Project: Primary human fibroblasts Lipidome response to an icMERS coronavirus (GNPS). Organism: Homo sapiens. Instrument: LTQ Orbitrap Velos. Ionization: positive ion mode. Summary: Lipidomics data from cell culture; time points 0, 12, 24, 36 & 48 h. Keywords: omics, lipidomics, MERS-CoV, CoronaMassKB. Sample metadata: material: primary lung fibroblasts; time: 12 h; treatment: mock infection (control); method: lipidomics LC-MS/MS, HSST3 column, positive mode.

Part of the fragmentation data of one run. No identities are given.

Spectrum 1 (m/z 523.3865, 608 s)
132.109 : 100
295.346 : 4
349.090 : 3
385.358 : 3
392.380 : 10
393.313 : 10
403.319 : 4
407.259 : 3
421.387 : 4
436.325 : 6
447.336 : 6
449.345 : 3
463.308 : 14
464.420 : 3
465.425 : 14
478.483 : 3
487.429 : 5
491.436 : 16
505.302 : 64
506.252 : 8
507.087 : 10
514.446 : 3

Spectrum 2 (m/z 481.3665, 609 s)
295.273 : 2
309.282 : 2
392.333 : 20
393.346 : 78
394.335 : 100
395.222 : 2
403.393 : 2
407.354 : 2
421.192 : 8
423.403 : 5
449.409 : 3
462.323 : 2
463.334 : 19
464.178 : 7

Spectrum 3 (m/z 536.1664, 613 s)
144.138 : 3
147.066 : 2
149.045 : 51
167.055 : 15
221.084 : 10
223.064 : 10
225.043 : 4
239.095 : 6
281.051 : 59
299.062 : 100
326.966 : 5
341.018 : 7
344.977 : 21
355.070 : 2
359.029 : 17
415.037 : 45
503.108 : 3

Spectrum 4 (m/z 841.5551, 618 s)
207.881 : 7
495.127 : 8
498.538 : 7
504.434 : 7
521.483 : 7
558.471 : 9
569.120 : 6
584.141 : 8
655.786 : 28
656.756 : 100
723.714 : 6
754.628 : 8
755.678 : 23
783.529 : 14
795.461 : 6
797.647 : 8
805.402 : 7
806.526 : 11
809.674 : 21
811.722 : 8
823.544 : 22
824.579 : 50

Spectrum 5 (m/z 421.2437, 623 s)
319.180 : 83
320.125 : 3
337.191 : 14
375.306 : 7
376.288 : 100
377.005 : 5
403.329 : 5

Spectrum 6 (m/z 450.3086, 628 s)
90.957 : 2
211.797 : 2
308.196 : 64
374.244 : 42
392.254 : 100
450.312 : 5

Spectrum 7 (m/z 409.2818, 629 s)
215.222 : 6
287.232 : 4
293.201 : 8
305.372 : 5
309.245 : 9
311.304 : 6
321.318 : 8
335.298 : 6
336.268 : 7
349.250 : 11
351.350 : 8
353.329 : 5
359.362 : 4
363.246 : 10
364.226 : 5
365.207 : 7
373.378 : 15
374.335 : 4
377.369 : 11
390.402 : 6
391.302 : 80
392.293 : 100

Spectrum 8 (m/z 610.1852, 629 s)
149.045 : 17
167.056 : 5
221.084 : 26
225.043 : 3
239.095 : 17
266.999 : 3
281.051 : 12
285.010 : 29
299.062 : 22
344.977 : 5
355.070 : 100
373.081 : 2
400.985 : 11
415.037 : 10
418.995 : 7
489.056 : 2

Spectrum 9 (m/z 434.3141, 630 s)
97.065 : 12
98.984 : 100
99.086 : 4
102.128 : 6
106.914 : 5
109.101 : 6
123.080 : 7
165.102 : 10
188.050 : 5
202.094 : 4
202.104 : 4
249.161 : 5
266.186 : 92
285.876 : 5
307.190 : 6
308.199 : 16
332.234 : 6
350.243 : 100
376.260 : 47
416.274 : 7

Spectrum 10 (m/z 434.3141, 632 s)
165.103 : 4
211.007 : 4
212.850 : 4
320.937 : 17
321.974 : 11
323.000 : 40
323.950 : 7
324.895 : 11
332.297 : 7
349.350 : 6
350.259 : 100
351.119 : 3
371.227 : 5
374.340 : 8
376.289 : 19
390.247 : 4
399.309 : 6
402.345 : 4
406.274 : 4
416.316 : 30
417.262 : 28
425.771 : 5

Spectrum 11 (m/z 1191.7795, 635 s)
502.843 : 14
736.370 : 32
737.693 : 15
738.804 : 14
782.845 : 11
787.533 : 16
856.785 : 16
865.617 : 10
871.458 : 15
872.460 : 11
878.644 : 13
879.890 : 33
923.309 : 27
945.531 : 21
1041.866 : 15
1104.250 : 17
1138.119 : 25
1147.508 : 32
1159.642 : 11
1161.417 : 15
1162.754 : 36
1174.997 : 100

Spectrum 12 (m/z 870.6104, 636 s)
367.914 : 19
532.505 : 18
573.021 : 22
663.569 : 18
684.701 : 19
685.814 : 100
689.367 : 19
731.596 : 17
785.539 : 28
786.448 : 23
803.856 : 25
805.228 : 30
808.830 : 19
813.688 : 21
835.180 : 23
839.556 : 39
840.443 : 24
852.915 : 72
853.676 : 41
861.765 : 62
862.457 : 16
870.615 : 37

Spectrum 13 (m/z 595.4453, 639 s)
144.043 : 100
202.841 : 3
204.058 : 83
355.159 : 3
379.254 : 2
381.230 : 3
392.400 : 2
421.340 : 3
465.302 : 3
477.397 : 2
503.178 : 4
507.462 : 5
519.396 : 4
534.820 : 9
535.501 : 60
537.335 : 12
559.406 : 4
563.396 : 5
565.448 : 3
577.360 : 16
578.300 : 6
586.839 : 3

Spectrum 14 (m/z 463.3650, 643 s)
90.872 : 3
91.003 : 3
98.000 : 3
102.128 : 10
103.866 : 3
106.862 : 3
112.857 : 3
154.093 : 4
164.920 : 4
282.763 : 3
328.813 : 4
343.128 : 7
376.260 : 100
431.171 : 3
445.335 : 4
463.368 : 31

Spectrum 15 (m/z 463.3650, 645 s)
289.272 : 4
347.379 : 2
351.384 : 4
365.330 : 3
375.463 : 6
376.321 : 100
377.197 : 6
390.355 : 3
393.433 : 5
400.334 : 2
401.439 : 3
403.348 : 9
404.331 : 2
405.359 : 15
407.272 : 3
417.440 : 4
419.329 : 5
427.428 : 4
431.317 : 9
445.338 : 43
446.220 : 74
447.249 : 4

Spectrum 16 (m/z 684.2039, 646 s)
147.066 : 2
149.045 : 42
167.055 : 14
221.084 : 29
223.063 : 6
225.043 : 40
239.095 : 17
266.999 : 3
268.977 : 2
281.051 : 11
285.009 : 36
299.062 : 20
324.987 : 7
341.018 : 45
342.996 : 3
344.977 : 3
355.070 : 29
359.028 : 100
400.984 : 12
418.995 : 7
429.090 : 5
475.005 : 3

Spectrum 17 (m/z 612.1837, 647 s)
149.045 : 24
167.055 : 8
221.084 : 25
222.085 : 6
223.081 : 13
239.095 : 16
240.094 : 5
241.091 : 9
281.052 : 9
283.048 : 8
285.010 : 25
286.010 : 9
287.007 : 20
299.062 : 17
300.062 : 7
301.059 : 16
355.070 : 59
356.070 : 38
357.068 : 100
402.983 : 13
417.035 : 14
420.993 : 9

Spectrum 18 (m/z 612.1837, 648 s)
221.048 : 4
223.071 : 2
281.036 : 3
282.234 : 2
283.102 : 3
355.077 : 62
356.098 : 38
357.068 : 100
358.048 : 3
371.283 : 3
372.198 : 4
373.144 : 6
552.503 : 2
554.439 : 2
577.505 : 3
579.076 : 10
593.524 : 3
594.466 : 8
595.339 : 10
603.882 : 6

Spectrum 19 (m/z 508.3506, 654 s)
223.125 : 14
396.391 : 4
421.311 : 7
448.374 : 3
449.248 : 2
450.330 : 4
476.389 : 2
490.350 : 20
491.406 : 100
499.651 : 3

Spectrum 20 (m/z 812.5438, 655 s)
208.007 : 32
454.263 : 2
605.636 : 27
627.676 : 100
645.750 : 4
714.637 : 16
725.615 : 47
727.385 : 2
752.480 : 3
794.794 : 8
795.653 : 4

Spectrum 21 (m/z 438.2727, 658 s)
96.081 : 21
97.084 : 6
98.984 : 4
106.911 : 3
114.919 : 3
157.123 : 4
169.133 : 5
170.137 : 4
218.899 : 3
251.162 : 3
257.982 : 3
291.194 : 8
293.155 : 3
298.202 : 10
308.196 : 27
309.200 : 53
335.725 : 4
338.232 : 32
375.248 : 47
392.253 : 12
393.258 : 100

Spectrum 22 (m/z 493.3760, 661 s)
102.131 : 59
215.156 : 6
267.186 : 5
373.378 : 8
375.289 : 5
392.335 : 100
399.344 : 6
403.285 : 5
406.374 : 4
416.670 : 7
417.453 : 20
419.468 : 10
433.254 : 28
435.397 : 35
447.432 : 6
448.506 : 9
449.324 : 5
457.382 : 10
458.323 : 6
461.327 : 13
475.360 : 66
476.262 : 46

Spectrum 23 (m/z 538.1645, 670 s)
149.045 : 75
150.044 : 8
151.042 : 21
167.055 : 23
169.052 : 7
221.084 : 10
223.064 : 13
239.095 : 8
281.051 : 50
282.052 : 21
283.048 : 51
299.062 : 87
300.062 : 40
301.059 : 100
343.015 : 10
344.976 : 7
346.974 : 29
359.029 : 7
361.026 : 23
415.036 : 11
416.037 : 12
417.035 : 72

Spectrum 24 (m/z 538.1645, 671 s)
281.109 : 7
282.076 : 5
283.067 : 11
503.465 : 2
505.138 : 39
519.482 : 3
520.486 : 9
521.201 : 100

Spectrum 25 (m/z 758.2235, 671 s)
147.064 : 3
149.045 : 77
167.055 : 23
184.073 : 15
199.170 : 4
207.032 : 3
221.084 : 39
223.063 : 5
225.043 : 36
239.095 : 22
267.000 : 4
281.051 : 53
285.010 : 23
299.062 : 100
324.988 : 4
326.965 : 5
341.018 : 28
344.976 : 35
355.069 : 20
359.029 : 65
415.036 : 21

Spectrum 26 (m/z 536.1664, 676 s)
147.066 : 3
149.045 : 53
167.056 : 17
221.084 : 11
223.064 : 10
225.043 : 4
239.095 : 6
281.051 : 59
299.062 : 100
326.966 : 5
341.018 : 8
344.976 : 24
355.069 : 3
359.029 : 16
415.037 : 40

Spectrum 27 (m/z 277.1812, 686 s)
93.070 : 7
95.086 : 14
107.086 : 5
109.101 : 13
113.060 : 4
121.101 : 5
135.081 : 4
135.117 : 5
137.096 : 24
149.060 : 42
149.096 : 5
149.132 : 6
155.107 : 70
163.075 : 4
165.054 : 6
175.112 : 4
219.138 : 4
221.117 : 41
235.170 : 6
259.169 : 16
259.205 : 6
277.178 : 100

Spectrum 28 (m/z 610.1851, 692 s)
149.045 : 15
167.055 : 5
221.084 : 23
225.043 : 2
239.095 : 16
266.999 : 3
281.051 : 12
285.010 : 27
299.062 : 22
344.976 : 4
355.070 : 100
400.985 : 10
415.037 : 10
418.996 : 7
489.056 : 2

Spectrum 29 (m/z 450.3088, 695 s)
320.389 : 2
348.336 : 7
366.353 : 3
370.856 : 3
376.419 : 4
377.408 : 9
387.272 : 3
388.339 : 2
390.303 : 4
391.235 : 5
392.292 : 100
394.214 : 10
405.387 : 3
406.213 : 3
408.363 : 6
414.367 : 4
415.308 : 4
418.319 : 5
432.347 : 56
433.325 : 17
441.033 : 4
441.878 : 3

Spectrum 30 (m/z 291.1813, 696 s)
149.147 : 6
163.204 : 7
169.136 : 20
177.134 : 7
179.125 : 5
189.220 : 5
191.223 : 6
193.134 : 11
203.098 : 12
215.263 : 6
217.202 : 13
221.155 : 34
231.162 : 7
233.247 : 7
235.037 : 35
245.293 : 16
247.236 : 5
249.220 : 70
255.235 : 9
259.193 : 16
273.257 : 100
274.275 : 28

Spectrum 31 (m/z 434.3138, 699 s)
98.984 : 100
99.044 : 11
99.931 : 5
102.128 : 8
122.086 : 6
125.886 : 6
210.947 : 11
227.804 : 6
247.850 : 7
294.872 : 8
350.243 : 12
351.364 : 6
361.768 : 6
376.259 : 34
416.276 : 9
416.319 : 10

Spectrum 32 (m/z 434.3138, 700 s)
109.026 : 6
210.869 : 21
291.203 : 6
304.208 : 10
321.000 : 49
321.997 : 18
322.951 : 100
324.024 : 14
324.983 : 67
332.306 : 7
349.099 : 5
350.421 : 6
371.374 : 6
374.189 : 10
376.370 : 16
388.205 : 7
389.361 : 9
399.229 : 13
402.268 : 7
416.312 : 78
417.359 : 41
426.023 : 7

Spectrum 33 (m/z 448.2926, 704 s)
141.041 : 2
318.261 : 4
344.265 : 2
346.307 : 4
355.959 : 2
370.722 : 2
371.402 : 3
388.229 : 5
390.255 : 100
392.156 : 5
403.201 : 3
405.252 : 2
412.312 : 3
413.341 : 5
416.249 : 3
430.370 : 23
431.279 : 18
432.215 : 18

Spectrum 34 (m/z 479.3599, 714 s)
211.147 : 3
323.326 : 2
349.278 : 2
365.239 : 2
366.348 : 7
367.307 : 5
391.252 : 6
392.344 : 100
393.210 : 2
419.331 : 10
421.297 : 7
422.864 : 3
433.392 : 2
435.153 : 3
443.423 : 2
447.444 : 2
461.258 : 25
462.262 : 10
471.024 : 3

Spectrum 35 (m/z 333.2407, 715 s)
123.161 : 4
149.034 : 8
205.196 : 6
211.088 : 6
217.140 : 3
221.105 : 4
231.144 : 7
233.164 : 5
255.166 : 20
259.208 : 5
263.182 : 7
273.125 : 15
275.276 : 10
277.207 : 4
287.308 : 8
291.269 : 6
297.338 : 6
301.238 : 5
303.117 : 4
305.271 : 5
315.201 : 100
316.197 : 12

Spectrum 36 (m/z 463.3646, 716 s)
305.152 : 4
349.251 : 6
375.460 : 12
376.352 : 49
389.123 : 3
390.259 : 4
399.327 : 12
403.273 : 19
405.347 : 14
406.445 : 4
407.269 : 5
417.368 : 4
418.412 : 12
419.225 : 7
427.350 : 14
428.334 : 9
431.419 : 18
435.308 : 5
445.387 : 78
446.186 : 100
446.832 : 6
454.662 : 7

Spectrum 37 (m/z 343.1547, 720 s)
185.170 : 6
205.063 : 14
221.103 : 19
223.179 : 7
240.253 : 13
243.119 : 13
255.213 : 10
259.205 : 8
265.098 : 7
269.233 : 15
283.195 : 16
285.172 : 14
287.180 : 31
296.356 : 8
297.245 : 11
299.070 : 13
301.241 : 9
307.212 : 11
311.169 : 9
313.224 : 7
325.179 : 100
326.054 : 7

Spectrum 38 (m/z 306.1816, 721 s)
123.160 : 6
137.155 : 4
150.168 : 4
151.150 : 5
165.983 : 10
178.201 : 5
180.227 : 8
185.088 : 6
186.941 : 9
212.231 : 5
219.273 : 4
221.035 : 14
222.156 : 45
223.099 : 100
235.174 : 4
243.175 : 6
244.198 : 8
249.087 : 7
274.127 : 9
278.327 : 8
288.285 : 98
289.289 : 58

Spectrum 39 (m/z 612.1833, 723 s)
149.045 : 21
151.041 : 6
167.055 : 6
221.084 : 25
222.085 : 7
223.081 : 10
239.095 : 20
241.092 : 6
281.051 : 9
283.048 : 8
285.010 : 23
286.010 : 10
287.007 : 21
299.062 : 17
300.063 : 8
301.059 : 15
355.070 : 59
356.070 : 36
357.068 : 100
402.983 : 12
417.035 : 12
420.993 : 10

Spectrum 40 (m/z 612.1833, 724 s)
221.108 : 4
223.118 : 2
281.138 : 4
282.108 : 2
283.070 : 4
355.066 : 61
356.086 : 38
357.064 : 100
371.152 : 4
373.104 : 7
417.010 : 2
474.492 : 2
554.209 : 2
579.274 : 11
580.403 : 2
593.811 : 4
594.472 : 7
595.260 : 7
600.710 : 3
603.600 : 8

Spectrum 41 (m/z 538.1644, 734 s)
149.045 : 59
150.043 : 8
151.041 : 18
167.055 : 19
221.084 : 10
223.065 : 10
239.095 : 9
281.051 : 47
282.051 : 22
283.048 : 54
299.062 : 82
300.062 : 39
301.059 : 96
343.016 : 10
344.976 : 6
346.974 : 15
359.029 : 10
361.025 : 22
415.036 : 12
416.037 : 14
417.034 : 100
505.105 : 25

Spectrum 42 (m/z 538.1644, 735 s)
281.054 : 6
282.119 : 3
283.091 : 10
504.580 : 2
505.203 : 33
519.734 : 2
521.155 : 100

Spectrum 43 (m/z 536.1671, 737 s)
147.066 : 2
149.045 : 51
167.055 : 17
221.084 : 11
223.063 : 10
225.043 : 4
239.095 : 7
281.051 : 58
299.062 : 100
326.966 : 4
341.018 : 8
344.976 : 24
355.070 : 3
359.029 : 16
415.037 : 38

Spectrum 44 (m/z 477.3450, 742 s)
191.174 : 2
365.401 : 3
376.381 : 3
390.289 : 100
391.282 : 3
417.232 : 9
418.489 : 3
419.424 : 6
431.389 : 3
433.432 : 2
441.434 : 4
445.314 : 8
459.329 : 25
460.433 : 15
468.717 : 11

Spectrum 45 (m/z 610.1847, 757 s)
149.045 : 16
167.055 : 4
221.084 : 26
225.043 : 3
239.095 : 15
266.999 : 3
281.051 : 12
285.010 : 28
299.062 : 22
344.977 : 5
355.070 : 100
400.985 : 11
415.037 : 10
418.996 : 7
489.056 : 2

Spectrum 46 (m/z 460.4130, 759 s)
140.142 : 9
321.330 : 30
347.342 : 5
348.328 : 100
348.983 : 6
404.357 : 2
442.456 : 3
443.333 : 4

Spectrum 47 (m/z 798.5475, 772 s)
90.063 : 12
121.065 : 18
122.068 : 6
131.070 : 10
133.086 : 100
134.089 : 27
147.080 : 14
148.084 : 6
149.096 : 5
165.091 : 17
166.094 : 7
175.096 : 6
177.112 : 19
178.116 : 8
207.998 : 8
227.201 : 10
233.190 : 33
234.193 : 25
235.197 : 8
277.216 : 40
278.219 : 37
279.223 : 16

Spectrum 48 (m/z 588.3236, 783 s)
133.065 : 7
134.068 : 4
135.080 : 43
136.084 : 24
137.087 : 3
173.096 : 4
174.099 : 3
285.148 : 11
286.152 : 18
287.155 : 10
325.180 : 9
326.183 : 16
327.186 : 13
420.225 : 3
421.227 : 6
571.296 : 100

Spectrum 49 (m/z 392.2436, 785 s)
290.182 : 1
306.181 : 14
307.185 : 40
308.187 : 52
309.171 : 3
364.250 : 2
374.243 : 6
392.245 : 100

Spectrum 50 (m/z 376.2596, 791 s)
157.097 : 5
195.140 : 5
209.227 : 6
210.206 : 4
288.265 : 6
292.260 : 10
293.196 : 38
302.302 : 10
316.184 : 5
318.123 : 4
320.281 : 7
331.095 : 8
340.682 : 8
341.318 : 24
343.184 : 5
358.296 : 100
359.245 : 42

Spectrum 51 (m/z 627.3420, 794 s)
326.246 : 29
339.183 : 15
341.295 : 47
352.942 : 12
426.446 : 13
439.291 : 12
443.156 : 12
489.437 : 95
495.386 : 22
497.309 : 15
515.526 : 16
553.418 : 22
567.365 : 52
569.479 : 35
571.334 : 14
583.245 : 18
595.501 : 16
609.454 : 100
610.447 : 17
616.328 : 34
618.452 : 47
619.287 : 16

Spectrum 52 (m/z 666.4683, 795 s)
90.063 : 16
121.065 : 19
122.068 : 7
131.070 : 6
133.086 : 100
134.089 : 31
135.090 : 6
147.081 : 9
149.096 : 5
165.091 : 19
166.095 : 10
175.097 : 5
177.112 : 21
178.115 : 9
209.117 : 7
233.190 : 22
234.193 : 24
235.197 : 8
260.209 : 5
277.216 : 38
278.220 : 45
279.223 : 26

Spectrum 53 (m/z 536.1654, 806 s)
147.066 : 2
149.045 : 49
167.055 : 15
221.084 : 11
223.064 : 10
225.043 : 3
227.201 : 6
239.095 : 7
281.051 : 58
299.062 : 100
326.966 : 4
341.018 : 9
344.976 : 21
355.070 : 2
359.029 : 17
415.037 : 45
503.107 : 3

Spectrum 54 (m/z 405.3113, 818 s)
151.178 : 2
169.114 : 27
170.135 : 100
279.262 : 2
292.267 : 4
330.329 : 3
347.274 : 2
359.338 : 2
361.297 : 2
363.374 : 2
387.272 : 15
388.299 : 4

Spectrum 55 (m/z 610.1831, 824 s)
147.066 : 2
149.045 : 45
167.055 : 15
221.084 : 51
225.043 : 8
239.095 : 34
266.999 : 11
268.979 : 4
281.051 : 28
285.010 : 100
299.062 : 49
326.966 : 3
339.040 : 2
344.976 : 16
355.070 : 99
359.028 : 3
373.081 : 2
400.985 : 25
415.037 : 9
418.996 : 18

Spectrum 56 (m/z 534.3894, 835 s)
90.063 : 16
121.065 : 19
122.068 : 9
133.086 : 100
134.089 : 41
135.090 : 14
165.091 : 30
166.094 : 19
177.112 : 27
178.116 : 15
209.117 : 15
210.120 : 13
233.190 : 13
234.193 : 14
235.196 : 10
277.216 : 31
278.219 : 39
279.222 : 35
323.249 : 9
404.236 : 28
405.238 : 62
517.364 : 58

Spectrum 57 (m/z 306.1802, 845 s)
123.071 : 6
131.027 : 5
139.031 : 4
140.128 : 6
166.135 : 7
177.179 : 4
183.051 : 50
184.178 : 45
204.154 : 4
217.168 : 5
221.041 : 5
222.065 : 73
223.044 : 100
243.206 : 6
250.156 : 7
262.190 : 7
271.039 : 4
275.225 : 6
278.262 : 8
287.293 : 8
288.266 : 42
289.143 : 19

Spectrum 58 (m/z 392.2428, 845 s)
207.113 : 2
223.128 : 3
224.111 : 3
290.181 : 4
306.181 : 20
307.184 : 57
308.186 : 100
309.171 : 3
374.243 : 8
392.245 : 55

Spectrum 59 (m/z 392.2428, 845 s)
223.100 : 3
224.125 : 4
289.246 : 7
290.214 : 10
306.226 : 32
307.213 : 100
308.208 : 84
309.180 : 12
363.303 : 5
364.305 : 5
374.297 : 49
375.009 : 2

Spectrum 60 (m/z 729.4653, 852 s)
103.039 : 100
104.042 : 3
117.091 : 3
121.065 : 11
131.070 : 3
133.086 : 21
147.065 : 6
147.080 : 6
149.096 : 3
163.112 : 2
165.091 : 4
177.112 : 5
247.205 : 16
291.232 : 9

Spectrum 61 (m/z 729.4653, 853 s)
235.143 : 49
279.174 : 40
280.779 : 66
291.288 : 67
302.734 : 28
305.356 : 24
308.951 : 23
323.174 : 31
330.915 : 43
335.284 : 36
352.767 : 23
590.625 : 24
635.635 : 32
636.795 : 24
650.980 : 39
655.237 : 32
658.261 : 47
710.940 : 36
711.590 : 49
712.541 : 56
720.945 : 100
721.630 : 61

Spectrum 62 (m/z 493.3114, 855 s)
381.443 : 9
388.117 : 6
392.301 : 17
393.415 : 10
403.324 : 6
405.345 : 6
413.329 : 5
419.450 : 18
429.514 : 8
430.873 : 8
433.321 : 26
434.451 : 9
435.327 : 26
437.320 : 7
445.049 : 5
457.440 : 13
458.370 : 6
461.403 : 10
475.405 : 100
476.451 : 36
483.969 : 7
486.921 : 7

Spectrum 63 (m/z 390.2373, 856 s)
223.099 : 4
306.157 : 100
307.150 : 19
362.240 : 6
390.239 : 16
